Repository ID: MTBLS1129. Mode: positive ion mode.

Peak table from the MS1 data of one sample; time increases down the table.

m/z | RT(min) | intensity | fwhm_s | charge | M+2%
218.974 | 2.55 | 4.4e3 | 6 | - | -
327.201 | 2.56 | 3.1e4 | 2 | 1 | -
384.235 | 2.56 | 6.7e3 | 2 | 2 | -
481.221 | 2.56 | 2.4e4 | 2 | 2 | -
344.227 | 2.56 | 1.9e4 | 2 | - | -
469.761 | 2.56 | 4.9e3 | 2 | - | -
365.157 | 2.56 | 4.9e3 | 2 | - | -
333.804 | 2.56 | 4.8e3 | 2 | - | -
470.011 | 2.56 | 4.4e3 | 2 | - | -
519.249 | 2.57 | 2.1e4 | 2 | 2 | -
424.905 | 2.57 | 7.7e3 | 2 | 3 | -
427.705 | 2.57 | 6.0e3 | 1 | 2 | -
359.156 | 2.57 | 5.7e3 | 2 | - | -
417.121 | 2.57 | 4.3e3 | 2 | - | -
378.157 | 2.57 | 2.2e4 | 2 | 3 | -
463.911 | 2.57 | 1.9e4 | 2 | 3 | -
381.675 | 2.57 | 1.2e4 | 2 | 2 | -
566.732 | 2.57 | 1.1e4 | 2 | 2 | -
526.051 | 2.57 | 1.0e4 | 3 | - | -
360.098 | 2.57 | 5.8e3 | 2 | - | -
528.769 | 2.57 | 4.1e3 | 2 | 2 | -
455.158 | 2.57 | 4.0e3 | 2 | - | -
340.819 | 2.58 | 1.4e4 | 2 | - | -
814.146 | 2.58 | 1.1e4 | 2 | - | -
418.563 | 2.58 | 1.0e4 | 2 | 2 | -
399.591 | 2.58 | 9.9e3 | 2 | 2 | -
510.725 | 2.58 | 8.0e3 | 2 | - | -
798.181 | 2.58 | 6.4e3 | 2 | - | -
341.159 | 2.58 | 6.3e3 | 2 | - | -
655.114 | 2.58 | 6.1e3 | 2 | - | -
695.365 | 2.58 | 6.1e3 | 3 | 2 | -
415.564 | 2.58 | 5.4e3 | 3 | - | -
215.089 | 2.58 | 4.5e3 | 2 | - | -
162.038 | 2.58 | 4.5e3 | 2 | - | -
475.536 | 2.58 | 4.4e3 | 2 | - | -
372.219 | 2.58 | 4.3e3 | 3 | 2 | -
390.806 | 2.58 | 4.1e3 | 2 | - | -
309.088 | 2.58 | 3.2e4 | 2 | 2 | -
488.125 | 2.58 | 2.8e4 | 2 | 1 | 12
426.553 | 2.58 | 2.7e4 | 2 | - | -
427.093 | 2.58 | 1.7e4 | 2 | 1 | -
300.575 | 2.58 | 1.7e4 | 2 | 2 | -
380.094 | 2.58 | 1.4e4 | 2 | 2 | -
526.295 | 2.58 | 1.4e4 | 2 | - | -
333.089 | 2.58 | 1.3e4 | 2 | 1 | -
526.043 | 2.58 | 1.2e4 | 2 | 2 | -
272.055 | 2.58 | 1.1e4 | 2 | - | -
328.060 | 2.58 | 1.1e4 | 2 | 2 | -
445.528 | 2.58 | 6.8e3 | 2 | - | -
286.577 | 2.58 | 6.8e3 | 2 | - | -
390.602 | 2.58 | 6.6e3 | 2 | - | -
474.244 | 2.58 | 6.6e3 | 2 | - | -
403.200 | 2.58 | 6.5e3 | 2 | - | -
474.495 | 2.58 | 6.2e3 | 2 | - | -
643.145 | 2.58 | 4.9e3 | 2 | - | -
599.158 | 2.58 | 4.6e3 | 2 | - | -
600.144 | 2.58 | 4.5e3 | 2 | - | -
284.706 | 2.58 | 4.5e3 | 1 | - | -
389.310 | 2.58 | 4.2e3 | 1 | - | -
419.562 | 2.58 | 4.1e3 | 2 | - | -
701.386 | 2.58 | 4.1e3 | 2 | - | -
246.170 | 2.59 | 7.8e3 | 2 | - | -
443.259 | 2.59 | 5.4e3 | 4 | - | -
461.265 | 2.59 | 2.8e4 | 2 | 2 | -
401.838 | 2.59 | 1.5e4 | 2 | 3 | -
459.991 | 2.59 | 7.3e3 | 2 | - | -
320.495 | 2.59 | 6.6e3 | 2 | - | -
602.249 | 2.59 | 6.1e3 | 2 | - | -
471.931 | 2.59 | 5.8e3 | 2 | 3 | -
386.732 | 2.59 | 5.8e3 | 1 | 2 | -
613.312 | 2.59 | 5.0e3 | 2 | - | -
554.768 | 2.60 | 9.0e3 | 2 | - | -
475.206 | 2.60 | 7.2e3 | 2 | - | -
457.240 | 2.60 | 5.5e3 | 2 | - | -
317.475 | 2.60 | 4.5e3 | 2 | - | -
554.287 | 2.60 | 4.2e3 | 2 | - | -
993.905 | 2.60 | 2.5e4 | 2 | - | -
993.300 | 2.60 | 2.4e4 | 2 | 1 | -
715.644 | 2.60 | 1.6e4 | 2 | - | -
994.104 | 2.60 | 1.4e4 | 2 | - | -
694.928 | 2.60 | 9.0e3 | 2 | - | -
993.102 | 2.60 | 8.9e3 | 2 | - | -
840.735 | 2.60 | 8.1e3 | 2 | - | -
695.076 | 2.60 | 7.8e3 | 2 | - | -
831.753 | 2.60 | 7.7e3 | 2 | 3 | -
715.067 | 2.60 | 6.5e3 | 2 | - | -
694.786 | 2.60 | 6.3e3 | 2 | - | -
425.146 | 2.60 | 6.1e3 | 2 | - | -
840.572 | 2.60 | 5.1e3 | 2 | 3 | -
555.261 | 2.60 | 4.9e3 | 2 | 2 | -
828.756 | 2.61 | 3.3e4 | 2 | - | -
993.504 | 2.61 | 3.1e4 | 3 | 1 | -
834.412 | 2.61 | 2.8e4 | 2 | - | -
715.502 | 2.61 | 2.2e4 | 2 | - | -
834.244 | 2.61 | 2.1e4 | 3 | 3 | -
715.361 | 2.61 | 2.0e4 | 2 | - | -
834.748 | 2.61 | 2.0e4 | 2 | - | -
621.072 | 2.61 | 1.6e4 | 2 | 1 | -
621.823 | 2.61 | 1.3e4 | 2 | - | -
715.790 | 2.61 | 8.7e3 | 2 | - | -
835.082 | 2.61 | 8.4e3 | 2 | - | -
834.078 | 2.61 | 8.0e3 | 2 | - | -
621.948 | 2.61 | 6.6e3 | 2 | - | -
715.927 | 2.61 | 5.9e3 | 2 | - | -
695.212 | 2.61 | 5.2e3 | 2 | - | -
832.251 | 2.61 | 4.6e3 | 2 | - | -
418.521 | 2.61 | 4.4e3 | 2 | - | -
652.806 | 2.61 | 2.4e4 | 2 | 2 | -
207.148 | 2.61 | 1.8e4 | 3 | - | -
834.250 | 2.61 | 1.8e4 | 3 | 3 | -
516.290 | 2.61 | 1.8e4 | 2 | - | -
573.756 | 2.61 | 7.7e3 | 2 | 2 | -
399.526 | 2.61 | 5.6e3 | 2 | - | -
619.316 | 2.61 | 4.7e3 | 2 | - | -
998.102 | 2.61 | 4.3e3 | 2 | - | -
774.397 | 2.62 | 1.7e4 | 2 | 1 | -
406.676 | 2.62 | 1.4e4 | 2 | 2 | -
397.891 | 2.62 | 1.2e4 | 2 | - | -
398.218 | 2.62 | 1.1e4 | 2 | 3 | -
387.705 | 2.62 | 8.6e3 | 2 | 2 | -
448.192 | 2.62 | 6.4e3 | 2 | 3 | -
417.205 | 2.62 | 6.3e3 | 2 | - | -
508.777 | 2.62 | 5.8e3 | 2 | - | -
177.138 | 2.62 | 4.0e3 | 5 | - | -
608.307 | 2.62 | 1.7e4 | 2 | 2 | -
416.540 | 2.62 | 1.4e4 | 2 | 3 | -
677.800 | 2.62 | 1.1e4 | 3 | 2 | -
442.922 | 2.62 | 6.1e3 | 2 | - | -
538.287 | 2.62 | 6.1e3 | 2 | 2 | -
618.786 | 2.62 | 5.9e3 | 2 | - | -
616.312 | 2.62 | 5.1e3 | 2 | - | -
745.415 | 2.62 | 5.0e3 | 1 | - | -
609.778 | 2.62 | 4.9e3 | 2 | - | -
575.340 | 2.63 | 3.3e4 | 2 | 2 | -
586.334 | 2.63 | 1.2e4 | 2 | 2 | -
481.593 | 2.63 | 7.6e3 | 2 | 3 | -
476.771 | 2.63 | 5.4e3 | 2 | - | -
597.821 | 2.63 | 4.3e3 | 2 | - | -
500.599 | 2.63 | 1.9e4 | 2 | 3 | -
272.936 | 2.63 | 7.1e3 | 4 | - | -
475.990 | 2.63 | 6.3e3 | 2 | 2 | -
352.198 | 2.63 | 4.4e3 | 2 | - | -
736.395 | 2.64 | 1.4e4 | 3 | 2 | -
351.702 | 2.64 | 1.1e4 | 3 | - | -
758.375 | 2.64 | 1.0e4 | 2 | 2 | -
755.365 | 2.64 | 9.8e3 | 2 | 2 | -
747.378 | 2.64 | 9.4e3 | 2 | 2 | -
477.250 | 2.64 | 7.5e3 | 1 | 2 | -
797.854 | 2.64 | 4.8e3 | 2 | 2 | -
626.830 | 2.64 | 4.1e3 | 2 | - | -
736.386 | 2.64 | 1.4e4 | 2 | 2 | -
744.372 | 2.64 | 9.8e3 | 2 | 2 | -
496.586 | 2.64 | 7.2e3 | 2 | - | -
475.135 | 2.64 | 6.5e3 | 2 | - | -
488.258 | 2.64 | 6.0e3 | 3 | - | -
488.000 | 2.64 | 5.4e3 | 2 | 2 | -
363.956 | 2.64 | 5.1e3 | 2 | - | -
562.948 | 2.64 | 4.5e3 | 2 | - | -
390.804 | 2.65 | 1.1e4 | 2 | - | -
390.602 | 2.65 | 8.3e3 | 2 | - | -
483.748 | 2.65 | 7.9e3 | 2 | - | -
190.089 | 2.65 | 6.9e3 | 2 | - | -
393.079 | 2.65 | 6.7e3 | 2 | - | -
494.773 | 2.65 | 6.3e3 | 2 | - | -
391.004 | 2.65 | 6.1e3 | 3 | - | -
359.199 | 2.65 | 4.1e3 | 1 | - | -
538.945 | 2.65 | 1.2e4 | 2 | 3 | -
458.254 | 2.65 | 6.1e3 | 3 | 2 | -
414.194 | 2.65 | 5.1e3 | 2 | - | -
432.220 | 2.65 | 4.3e3 | 3 | - | -
388.253 | 2.66 | 2.8e4 | 2 | 1 | -
160.042 | 2.66 | 2.0e4 | 2 | - | -
106.065 | 2.66 | 1.2e4 | 2 | - | -
372.099 | 2.66 | 1.1e4 | 2 | - | -
593.910 | 2.66 | 1.1e4 | 2 | - | -
174.054 | 2.66 | 9.9e3 | 2 | - | -
594.110 | 2.66 | 9.7e3 | 2 | - | -
593.704 | 2.66 | 7.7e3 | 3 | - | -
239.966 | 2.66 | 7.2e3 | 29 | - | -
192.048 | 2.66 | 7.0e3 | 2 | - | -
594.308 | 2.66 | 6.5e3 | 4 | - | -
191.081 | 2.66 | 5.5e3 | 2 | - | -
434.068 | 2.66 | 5.5e3 | 1 | - | -
409.180 | 2.66 | 4.4e3 | 2 | - | -
495.266 | 2.66 | 4.2e3 | 2 | - | -
519.765 | 2.67 | 1.8e4 | 2 | 2 | -
371.227 | 2.67 | 1.6e4 | 2 | 1 | -
706.085 | 2.67 | 1.3e4 | 2 | - | -
118.064 | 2.67 | 9.0e3 | 16 | - | -
333.088 | 2.67 | 7.6e3 | 2 | - | -
617.953 | 2.67 | 7.2e3 | 3 | - | -
618.204 | 2.67 | 7.0e3 | 2 | - | -
617.829 | 2.67 | 6.6e3 | 2 | - | -
706.514 | 2.67 | 6.4e3 | 2 | - | -
494.273 | 2.67 | 6.2e3 | 2 | - | -
359.493 | 2.67 | 5.2e3 | 2 | - | -
742.139 | 2.67 | 4.2e3 | 2 | - | -
538.740 | 2.67 | 4.2e3 | 1 | - | -
362.237 | 2.67 | 4.1e3 | 3 | - | -
706.229 | 2.67 | 1.3e4 | 2 | - | -
